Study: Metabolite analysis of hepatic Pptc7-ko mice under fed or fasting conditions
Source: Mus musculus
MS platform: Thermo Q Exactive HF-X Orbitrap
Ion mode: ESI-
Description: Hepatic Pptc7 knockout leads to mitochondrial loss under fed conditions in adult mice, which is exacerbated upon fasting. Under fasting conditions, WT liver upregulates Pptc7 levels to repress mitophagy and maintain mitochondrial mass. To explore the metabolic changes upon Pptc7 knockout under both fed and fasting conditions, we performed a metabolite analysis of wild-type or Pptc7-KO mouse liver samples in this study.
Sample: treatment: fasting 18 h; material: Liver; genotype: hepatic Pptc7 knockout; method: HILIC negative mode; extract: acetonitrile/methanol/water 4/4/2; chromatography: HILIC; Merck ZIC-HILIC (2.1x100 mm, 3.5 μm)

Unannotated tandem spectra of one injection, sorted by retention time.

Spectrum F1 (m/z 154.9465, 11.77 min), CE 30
59.0127, 100
154.9465, 33
136.9359, 3

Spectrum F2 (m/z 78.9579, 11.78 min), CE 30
78.9580, 100
78.9126, 1
79.0019, 1
79.0049, 1

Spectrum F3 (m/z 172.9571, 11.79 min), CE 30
154.9465, 100
172.9572, 14

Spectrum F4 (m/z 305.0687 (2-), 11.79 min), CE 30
143.0453, 100
128.0344, 86
272.0889, 60
210.0880, 36
179.0455, 35
254.0781, 32
74.0237, 25
160.0065, 12
99.0553, 11
146.0450, 10
86.0237, 10
175.0176, 10
197.0563, 9
169.0611, 8
153.0661, 8
105.9958, 8
185.0561, 6
167.0454, 6

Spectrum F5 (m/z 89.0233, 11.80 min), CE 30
89.0233, 100
87.0076, 2
71.0127, 2
75.1096, 1

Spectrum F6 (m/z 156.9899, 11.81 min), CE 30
59.0127, 100

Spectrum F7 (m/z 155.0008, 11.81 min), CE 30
59.0127, 100
136.9358, 4

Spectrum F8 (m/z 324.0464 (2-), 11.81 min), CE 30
342.0164, 100
252.0390, 83
128.0343, 68
143.0453, 67
310.0447, 33
344.0321, 30
179.0455, 27
210.0879, 23
74.0236, 18
183.0171, 18
254.0779, 15
235.0123, 15
160.0065, 15
266.0549, 13
272.0888, 13
197.0561, 10
306.0762, 9
99.0553, 8

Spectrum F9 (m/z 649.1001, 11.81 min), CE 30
342.0165, 100
344.0321, 79
310.0446, 33
252.0390, 27
235.0122, 6
266.0548, 6
128.0343, 5
376.0041, 4
183.0170, 4
272.0890, 3
241.0054, 3
143.0454, 3
292.0341, 3
306.0760, 2
264.0391, 2
269.0004, 2
179.0456, 2
254.0546, 2

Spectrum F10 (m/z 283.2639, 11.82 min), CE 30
283.2639, 100
282.9531, 1

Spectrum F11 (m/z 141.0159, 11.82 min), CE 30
59.0127, 100
114.8440, 6
95.7986, 6
60.1622, 6
58.5230, 6
98.8237, 6
117.5648, 6
110.1965, 6
93.3648, 5
128.4662, 5
85.8820, 5
61.3075, 5

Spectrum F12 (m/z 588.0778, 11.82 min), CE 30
304.0338, 100
428.0256, 88
555.2734, 87
300.0612, 84
479.6671, 79
140.8292, 76
158.9981, 73
477.2874, 68
269.0989, 66
116.9733, 65
228.9746, 64
141.8401, 62

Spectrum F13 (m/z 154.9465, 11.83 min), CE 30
59.0128, 100
154.9465, 40
136.9358, 4

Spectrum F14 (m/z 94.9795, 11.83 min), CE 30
76.9689, 100
94.9796, 31

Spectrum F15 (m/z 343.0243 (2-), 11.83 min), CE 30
252.0390, 100
310.0446, 47
183.0171, 33
128.0343, 25
266.0547, 24
235.0122, 20
254.0546, 11
179.0455, 11
223.0120, 9
209.0328, 9
241.0052, 8
348.0003, 8
237.0280, 8
153.0661, 8
336.0004, 8
197.0328, 8
253.0427, 7
264.0390, 7

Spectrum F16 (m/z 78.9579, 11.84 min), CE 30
78.9580, 100
78.9121, 2
79.0024, 1
79.0053, 1

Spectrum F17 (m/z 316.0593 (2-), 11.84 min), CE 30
326.0426, 100
236.0650, 63
143.0453, 55
128.0343, 47
294.0707, 33
328.0583, 27
179.0454, 19
210.0880, 16
167.0429, 14
242.0794, 14
74.0236, 14
254.0780, 12
272.0892, 11
160.0065, 11
219.0381, 9
193.0591, 7
99.0553, 6
221.0540, 6

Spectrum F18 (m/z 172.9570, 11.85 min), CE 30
154.9464, 100
172.9570, 14

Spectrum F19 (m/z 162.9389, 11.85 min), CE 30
61.9872, 100

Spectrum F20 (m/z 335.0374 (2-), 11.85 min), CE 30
328.0582, 100
344.0320, 94
326.0425, 93
236.0650, 86
252.0390, 77
342.0163, 69
128.0343, 40
310.0447, 38
294.0706, 37
167.0430, 24
183.0170, 22
266.0547, 22
235.0125, 16
320.0260, 14
193.0589, 14
250.0806, 14
219.0384, 13
179.0455, 13

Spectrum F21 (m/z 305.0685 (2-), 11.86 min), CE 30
143.0453, 100
128.0343, 75
272.0886, 60
210.0878, 33
254.0780, 31
179.0454, 31
74.0237, 23
99.0555, 11
146.0450, 11
175.0175, 10
160.0066, 10
197.0558, 9
153.0660, 9
86.0237, 8
167.0450, 6
166.0977, 6
169.0612, 6
145.0609, 6

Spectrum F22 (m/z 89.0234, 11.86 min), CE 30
89.0234, 100
71.0128, 2
87.0079, 2

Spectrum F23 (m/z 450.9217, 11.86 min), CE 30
156.9900, 100
59.0127, 96
254.9063, 4
194.9392, 2

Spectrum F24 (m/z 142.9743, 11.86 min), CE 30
59.0128, 100
73.9875, 32
113.0218, 30

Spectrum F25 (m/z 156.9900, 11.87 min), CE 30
59.0127, 100

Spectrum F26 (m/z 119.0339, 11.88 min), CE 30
94.0287, 100
112.7095, 76
102.5782, 73
51.7065, 70
50.8429, 69
50.0234, 60

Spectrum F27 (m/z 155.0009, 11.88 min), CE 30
59.0127, 100

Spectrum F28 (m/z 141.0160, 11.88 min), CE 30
59.0127, 100
110.9800, 5
100.9290, 4
79.0214, 4

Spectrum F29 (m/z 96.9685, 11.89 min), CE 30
78.9579, 100
96.9685, 25

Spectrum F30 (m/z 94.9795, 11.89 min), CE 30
76.9690, 100
94.9796, 37

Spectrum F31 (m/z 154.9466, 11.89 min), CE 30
59.0127, 100
154.9464, 19

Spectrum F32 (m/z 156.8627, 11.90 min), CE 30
59.0127, 100

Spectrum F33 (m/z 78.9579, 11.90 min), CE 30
78.9580, 100
78.9126, 1

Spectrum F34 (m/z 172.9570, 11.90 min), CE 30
154.9465, 100
172.9571, 14

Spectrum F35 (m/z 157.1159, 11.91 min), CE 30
59.0128, 100
58.9834, 2

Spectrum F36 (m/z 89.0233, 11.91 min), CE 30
89.0234, 100
71.0129, 2
87.0076, 2

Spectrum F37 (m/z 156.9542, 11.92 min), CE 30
59.0128, 100

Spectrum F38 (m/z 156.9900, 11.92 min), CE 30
59.0127, 100

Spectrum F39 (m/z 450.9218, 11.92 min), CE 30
59.0127, 100
156.9900, 99

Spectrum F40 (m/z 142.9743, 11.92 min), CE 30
59.0127, 100
70.9051, 49

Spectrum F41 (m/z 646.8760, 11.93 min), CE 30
156.9900, 100
59.0127, 41

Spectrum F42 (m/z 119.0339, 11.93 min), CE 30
94.0289, 100
82.7660, 90
76.5773, 74
80.6641, 74
76.8801, 72
50.7498, 70
58.5920, 62

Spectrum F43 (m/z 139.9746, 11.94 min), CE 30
59.0127, 100
95.9334, 5

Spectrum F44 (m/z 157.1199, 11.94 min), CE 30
59.0127, 100

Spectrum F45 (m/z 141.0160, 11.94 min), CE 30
59.0127, 100
117.1759, 5
74.4023, 5
112.8074, 5
54.1813, 5
92.7134, 4

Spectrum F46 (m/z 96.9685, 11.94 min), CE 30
78.9580, 100
96.9686, 24

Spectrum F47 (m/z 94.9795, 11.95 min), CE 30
76.9689, 100
94.9796, 36

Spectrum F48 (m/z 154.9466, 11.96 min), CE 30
59.0128, 100
154.9465, 20

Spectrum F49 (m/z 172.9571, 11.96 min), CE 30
154.9466, 100
172.9572, 15

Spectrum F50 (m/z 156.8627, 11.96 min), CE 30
59.0127, 100
58.9834, 2

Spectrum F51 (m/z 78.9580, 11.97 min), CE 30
78.9580, 100
78.9126, 2
79.0049, 1
79.0019, 1

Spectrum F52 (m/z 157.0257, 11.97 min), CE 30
59.0128, 100

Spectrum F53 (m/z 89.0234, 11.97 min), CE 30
89.0233, 100
71.0126, 2
87.0077, 1
73.0276, 1

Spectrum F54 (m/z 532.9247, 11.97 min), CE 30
141.0159, 100
59.0127, 34
156.9899, 18

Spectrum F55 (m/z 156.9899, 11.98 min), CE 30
59.0127, 100
58.9834, 2

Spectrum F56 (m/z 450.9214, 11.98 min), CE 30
156.9900, 100
59.0127, 97

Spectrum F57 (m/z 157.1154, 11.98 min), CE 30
59.0127, 100

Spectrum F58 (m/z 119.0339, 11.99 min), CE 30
59.0126, 100
108.1869, 51
53.4370, 50
84.7948, 48
64.6818, 46
70.3043, 45
50.4772, 45
71.0880, 43
64.3064, 42

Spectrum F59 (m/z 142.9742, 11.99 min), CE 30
59.0127, 100
89.0133, 29
92.0361, 29
90.9171, 28
61.0168, 27
117.0576, 26

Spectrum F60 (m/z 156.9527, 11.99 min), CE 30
59.0127, 100

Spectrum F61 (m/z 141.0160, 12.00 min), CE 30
59.0128, 100
71.9992, 6
54.2928, 5
103.5347, 5
91.1711, 5
59.3260, 5
75.2067, 5
69.1950, 5
107.2822, 5
56.4741, 5
58.8173, 5
69.1008, 5
51.8768, 5
95.8396, 5

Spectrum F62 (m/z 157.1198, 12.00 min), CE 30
59.0127, 100

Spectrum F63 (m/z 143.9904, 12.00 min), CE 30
61.9872, 100
127.9624, 10
52.9658, 9

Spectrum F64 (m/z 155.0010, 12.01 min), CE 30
59.0127, 100
58.9831, 2

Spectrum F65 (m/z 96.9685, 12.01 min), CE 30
78.9580, 100
96.9686, 24
78.9127, 2

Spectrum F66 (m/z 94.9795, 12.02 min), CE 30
76.9689, 100
94.9795, 35

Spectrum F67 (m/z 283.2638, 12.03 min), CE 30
283.2642, 100
282.9559, 1

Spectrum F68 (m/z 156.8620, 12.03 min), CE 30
59.0127, 100
58.9834, 2

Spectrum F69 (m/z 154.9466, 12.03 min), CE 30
59.0127, 100
154.9465, 19

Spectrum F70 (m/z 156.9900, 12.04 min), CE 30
59.0127, 100

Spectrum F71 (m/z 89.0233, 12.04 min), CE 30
89.0233, 100
71.0127, 2
87.0077, 2
75.9651, 1

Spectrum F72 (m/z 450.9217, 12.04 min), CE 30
156.9899, 100
59.0128, 96
254.9063, 25
194.9391, 13
292.8620, 7
172.9571, 6
310.8736, 3
390.8397, 3
274.9060, 3
370.8680, 3
58.9834, 3
370.8393, 2
352.8286, 2

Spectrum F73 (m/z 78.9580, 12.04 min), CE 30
78.9579, 100
78.9126, 1
79.0045, 1

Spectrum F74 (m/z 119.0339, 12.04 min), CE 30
94.0288, 100
107.2718, 88
55.0559, 72
70.3997, 70
55.8545, 68
54.8611, 61
